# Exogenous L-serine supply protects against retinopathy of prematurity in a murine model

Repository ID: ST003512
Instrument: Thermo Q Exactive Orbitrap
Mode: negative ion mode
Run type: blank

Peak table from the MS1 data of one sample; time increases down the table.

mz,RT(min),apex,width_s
118.993,12.38,9.6e3,36
224.877,12.38,9.3e3,18
341.205,12.38,6.9e3,40
256.909,12.40,3.0e4,30
163.072,12.40,2.1e4,7
515.153,12.40,1.4e4,29
496.794,12.40,1.3e4,34
298.865,12.40,7.6e3,29
395.129,12.43,2.6e4,27
238.898,12.43,1.8e4,31
338.915,12.43,1.4e4,30
550.778,12.43,8.1e3,29
594.771,12.43,6.9e3,19
218.891,12.43,6.7e3,18
176.892,12.43,6.5e3,29
237.901,12.45,3.1e4,29
436.801,12.45,2.4e4,23
352.889,12.45,2.1e4,27
376.835,12.45,1.8e4,25
336.876,12.45,1.8e4,21
424.164,12.45,1.4e4,27
428.855,12.45,1.4e4,25
246.967,12.45,1.1e4,16
254.986,12.45,7.7e3,30
106.060,12.45,7.6e3,24
78.945,12.47,4.4e4,12
78.971,12.47,4.1e4,19
168.989,12.47,4.0e4,15
80.962,12.47,2.0e4,29
436.827,12.47,1.8e4,21
178.939,12.47,1.1e4,27
238.906,12.47,9.8e3,31
185.901,12.47,9.7e3,26
316.868,12.47,9.4e3,23
532.840,12.47,8.3e3,22
473.106,12.47,7.9e3,27
492.823,12.47,7.3e3,10
118.997,12.49,3.5e4,40
197.894,12.49,2.5e4,26
432.855,12.49,1.5e4,21
